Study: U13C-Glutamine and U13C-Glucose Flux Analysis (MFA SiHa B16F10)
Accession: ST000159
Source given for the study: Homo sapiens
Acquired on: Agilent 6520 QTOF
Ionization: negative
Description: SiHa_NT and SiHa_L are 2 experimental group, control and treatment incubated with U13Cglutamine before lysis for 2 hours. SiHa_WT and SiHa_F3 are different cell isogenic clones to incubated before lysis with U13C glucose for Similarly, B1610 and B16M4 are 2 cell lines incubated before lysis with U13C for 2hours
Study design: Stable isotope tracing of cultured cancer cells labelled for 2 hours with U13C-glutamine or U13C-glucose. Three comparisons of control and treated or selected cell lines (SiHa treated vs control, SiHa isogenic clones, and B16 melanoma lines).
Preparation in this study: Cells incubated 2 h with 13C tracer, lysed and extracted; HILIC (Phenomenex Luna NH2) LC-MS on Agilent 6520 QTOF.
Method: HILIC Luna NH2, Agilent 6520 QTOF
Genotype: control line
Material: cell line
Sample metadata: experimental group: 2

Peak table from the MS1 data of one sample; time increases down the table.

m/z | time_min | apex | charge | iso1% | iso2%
146.039 | 10.98 | 1.4e3 | - | - | -
286.911 | 11.00 | 2.4e3 | - | - | -
258.922 | 11.00 | 1.8e3 | - | - | -
192.068 | 11.00 | 1.4e3 | - | - | -
318.143 | 11.00 | 9.5e2 | - | - | -
274.053 | 11.02 | 2.3e3 | 1 | 24 | -
345.091 | 11.02 | 1.9e3 | - | - | -
198.087 | 11.02 | 1.3e3 | - | - | -
172.109 | 11.02 | 1.2e3 | - | - | -
465.173 | 11.02 | 1.1e3 | - | - | -
248.047 | 11.05 | 1.0e3 | - | - | -
261.055 | 11.07 | 1.2e3 | - | - | -
347.092 | 11.07 | 9.5e2 | - | - | -
233.050 | 11.10 | 1.3e3 | - | - | -
288.909 | 11.10 | 1.2e3 | - | - | -
238.080 | 11.13 | 2.3e3 | - | - | -
285.046 | 11.13 | 1.1e3 | - | - | -
816.577 | 11.13 | 9.7e2 | - | - | -
292.890 | 11.15 | 1.5e3 | - | - | -
233.046 | 11.15 | 1.5e3 | - | - | -
327.029 | 11.15 | 1.2e3 | - | - | -
306.066 | 11.15 | 1.1e3 | - | - | -
465.165 | 11.15 | 9.5e2 | - | - | -
118.050 | 11.17 | 1.8e3 | - | - | -
120.038 | 11.17 | 1.5e3 | - | - | -
156.948 | 11.18 | 2.0e3 | - | - | -
233.924 | 11.18 | 1.3e3 | - | - | -
275.105 | 11.20 | 1.6e3 | - | - | -
389.120 | 11.20 | 1.1e3 | - | - | -
165.042 | 11.20 | 1.1e3 | - | - | -
274.054 | 11.22 | 2.2e3 | - | - | -
253.020 | 11.22 | 1.4e3 | - | - | -
263.008 | 11.22 | 9.8e2 | - | - | -
331.104 | 11.23 | 1.1e3 | - | - | -
289.063 | 11.28 | 1.8e3 | - | - | -
298.099 | 11.28 | 1.1e3 | - | - | -
130.087 | 11.30 | 1.2e3 | - | - | -
983.002 | 11.32 | 3.5e3 | - | - | -
177.037 | 11.32 | 1.7e3 | - | - | -
691.975 | 11.32 | 1.4e3 | - | - | -
174.059 | 11.32 | 1.4e3 | - | - | -
880.022 | 11.32 | 1.3e3 | - | - | -
261.060 | 11.32 | 1.3e3 | - | - | -
276.939 | 11.33 | 1.6e3 | - | - | -
443.132 | 11.33 | 1.3e3 | - | - | -
202.053 | 11.33 | 1.1e3 | - | - | -
211.074 | 11.35 | 1.0e3 | - | - | -
292.893 | 11.37 | 1.6e3 | - | - | -
116.072 | 11.37 | 1.6e3 | - | - | -
249.031 | 11.38 | 2.0e3 | - | - | -
180.950 | 11.42 | 1.0e3 | - | - | -
216.920 | 11.42 | 1.0e3 | - | - | -
336.959 | 11.43 | 1.0e3 | - | - | -
345.086 | 11.43 | 1.0e3 | - | - | -
138.942 | 11.45 | 1.9e3 | - | - | -
259.116 | 11.45 | 1.5e3 | - | - | -
192.069 | 11.45 | 1.3e3 | - | - | -
177.985 | 11.45 | 1.1e3 | - | - | -
289.066 | 11.47 | 1.9e3 | - | - | -
176.928 | 11.47 | 1.8e3 | - | - | -
211.076 | 11.47 | 9.8e2 | - | - | -
138.018 | 11.50 | 9.6e2 | - | - | -
152.937 | 11.53 | 1.1e3 | - | - | -
134.972 | 11.55 | 1.7e3 | - | - | -
230.926 | 11.55 | 1.3e3 | - | - | -
164.973 | 11.57 | 1.5e3 | - | - | -
235.180 | 11.58 | 1.0e3 | - | - | -
165.039 | 11.62 | 1.0e3 | - | - | -
247.037 | 11.63 | 3.1e3 | - | - | -
314.926 | 11.65 | 1.1e3 | - | - | -
434.944 | 11.65 | 1.0e3 | - | - | -
440.922 | 11.70 | 1.5e3 | - | - | -
258.926 | 11.70 | 1.1e3 | - | - | -
211.074 | 11.72 | 1.1e3 | - | - | -
336.906 | 11.73 | 1.9e3 | - | - | -
254.904 | 11.73 | 1.2e3 | - | - | -
143.023 | 11.73 | 1.0e3 | - | - | -
257.046 | 11.75 | 2.1e3 | - | - | -
443.128 | 11.75 | 1.2e3 | - | - | -
376.901 | 11.75 | 9.9e2 | - | - | -
380.930 | 11.75 | 9.7e2 | - | - | -
170.057 | 11.77 | 1.8e3 | - | - | -
238.956 | 11.80 | 1.3e3 | - | - | -
248.052 | 11.82 | 2.1e3 | - | - | -
177.984 | 11.83 | 1.8e3 | - | - | -
304.933 | 11.87 | 1.0e3 | - | - | -
418.912 | 11.88 | 1.5e3 | - | - | -
339.046 | 11.88 | 1.1e3 | - | - | -
251.064 | 11.90 | 1.6e3 | - | - | -
574.988 | 11.90 | 1.2e3 | - | - | -
174.057 | 11.90 | 1.2e3 | - | - | -
306.025 | 11.90 | 1.1e3 | - | - | -
504.996 | 11.90 | 9.6e2 | - | - | -
450.978 | 11.92 | 2.3e3 | - | - | -
469.027 | 11.92 | 2.0e3 | 1 | 27 | -
310.928 | 11.92 | 1.8e3 | - | - | -
225.096 | 11.92 | 1.3e3 | - | - | -
509.018 | 11.92 | 9.7e2 | - | - | -
258.924 | 11.92 | 9.6e2 | - | - | -
195.051 | 11.93 | 2.7e3 | - | - | -
201.070 | 11.93 | 2.4e3 | - | - | -
358.889 | 11.93 | 1.9e3 | - | - | -
436.871 | 11.95 | 9.9e2 | - | - | -
99.006 | 11.97 | 1.6e3 | - | - | -
442.136 | 11.97 | 9.9e2 | - | - | -
492.989 | 11.98 | 2.5e3 | - | - | -
340.989 | 12.00 | 2.4e3 | 1 | 18 | -
170.057 | 12.00 | 1.4e3 | - | - | -
427.016 | 12.02 | 2.9e3 | 1 | 14 | -
146.028 | 12.02 | 1.7e3 | - | - | -
440.932 | 12.03 | 2.3e3 | - | - | -
265.148 | 12.03 | 1.5e3 | - | - | -
304.936 | 12.03 | 1.3e3 | - | - | -
174.060 | 12.03 | 1.2e3 | - | - | -
436.862 | 12.03 | 9.8e2 | - | - | -
384.951 | 12.05 | 9.9e2 | - | - | -
280.968 | 12.07 | 3.2e3 | - | - | -
522.932 | 12.07 | 1.3e3 | - | - | -
286.910 | 12.07 | 1.1e3 | - | - | -
509.010 | 12.07 | 9.8e2 | - | - | -
127.001 | 12.08 | 1.7e3 | - | - | -
418.917 | 12.08 | 1.4e3 | - | - | -
422.991 | 12.08 | 1.3e3 | - | - | -
183.005 | 12.08 | 1.2e3 | - | - | -
516.948 | 12.08 | 1.2e3 | - | - | -
444.972 | 12.08 | 1.1e3 | - | - | -
211.074 | 12.08 | 1.0e3 | - | - | -
258.985 | 12.10 | 3.3e3 | - | - | -
362.970 | 12.10 | 2.0e3 | - | - | -
358.890 | 12.10 | 1.7e3 | - | - | -
386.936 | 12.10 | 1.1e3 | - | - | -
434.947 | 12.13 | 2.1e3 | - | - | -
532.982 | 12.13 | 1.1e3 | - | - | -
346.021 | 12.15 | 9.4e2 | - | - | -
358.943 | 12.20 | 3.3e3 | - | - | -
956.973 | 12.20 | 1.6e3 | - | - | -
418.906 | 12.20 | 1.1e3 | - | - | -
235.181 | 12.23 | 1.4e3 | - | - | -
275.106 | 12.23 | 1.0e3 | - | - | -
201.024 | 12.23 | 9.9e2 | - | - | -
216.922 | 12.25 | 1.0e3 | - | - | -
983.009 | 12.27 | 1.3e3 | - | - | -
392.936 | 12.27 | 1.2e3 | - | - | -
329.987 | 12.27 | 1.1e3 | - | - | -
304.932 | 12.28 | 1.2e3 | - | - | -
302.949 | 12.30 | 1.3e3 | - | - | -
328.891 | 12.30 | 1.0e3 | - | - | -
195.083 | 12.33 | 1.2e3 | - | - | -
178.981 | 12.35 | 1.4e3 | - | - | -
304.935 | 12.40 | 1.1e3 | - | - | -
120.037 | 12.43 | 1.7e3 | - | - | -
982.997 | 12.45 | 2.5e3 | - | - | -
94.981 | 12.45 | 2.2e3 | - | - | -
211.078 | 12.47 | 1.2e3 | - | - | -
152.936 | 12.47 | 9.9e2 | - | - | -
201.070 | 12.50 | 1.4e3 | - | - | -
352.861 | 12.52 | 1.4e3 | - | - | -
211.075 | 12.52 | 1.1e3 | - | - | -
304.931 | 12.52 | 1.1e3 | - | - | -
310.929 | 12.53 | 2.2e3 | - | - | -
238.957 | 12.53 | 1.5e3 | - | - | -
235.178 | 12.53 | 1.2e3 | - | - | -
400.867 | 12.55 | 3.3e3 | - | - | -
265.148 | 12.55 | 1.5e3 | - | - | -
328.892 | 12.55 | 1.1e3 | - | - | -
275.103 | 12.55 | 1.0e3 | - | - | -
298.924 | 12.55 | 9.6e2 | - | - | -
164.972 | 12.57 | 2.3e3 | - | - | -
195.080 | 12.57 | 2.0e3 | - | - | -
406.159 | 12.58 | 1.6e3 | - | - | -
222.929 | 12.62 | 1.7e3 | - | - | -
376.903 | 12.62 | 1.5e3 | - | - | -
434.854 | 12.62 | 1.3e3 | - | - | -
506.831 | 12.63 | 1.1e3 | - | - | -
384.172 | 12.63 | 9.7e2 | - | - | -
534.812 | 12.63 | 9.7e2 | - | - | -
255.107 | 12.65 | 2.2e3 | - | - | -
322.887 | 12.65 | 1.1e3 | - | - | -
316.885 | 12.67 | 9.6e2 | - | - | -
177.984 | 12.68 | 1.7e3 | - | - | -
120.037 | 12.70 | 1.4e3 | - | - | -
434.858 | 12.70 | 1.3e3 | - | - | -
178.058 | 12.70 | 1.2e3 | - | - | -
286.902 | 12.70 | 1.2e3 | - | - | -
301.050 | 12.72 | 1.0e3 | - | - | -
350.869 | 12.75 | 1.2e3 | - | - | -
183.004 | 12.75 | 9.7e2 | - | - | -
180.953 | 12.77 | 1.7e3 | - | - | -
427.019 | 12.77 | 1.0e3 | - | - | -
176.929 | 12.85 | 1.9e3 | - | - | -
202.053 | 12.85 | 1.1e3 | - | - | -
340.989 | 12.85 | 9.9e2 | - | - | -
358.933 | 12.87 | 1.4e3 | - | - | -
406.154 | 12.87 | 1.1e3 | - | - | -
143.107 | 12.95 | 9.9e2 | - | - | -
275.104 | 12.97 | 1.3e3 | - | - | -
178.980 | 12.97 | 1.1e3 | - | - | -
177.983 | 13.00 | 1.4e3 | - | - | -
238.956 | 13.00 | 1.1e3 | - | - | -
234.925 | 13.02 | 1.0e3 | - | - | -
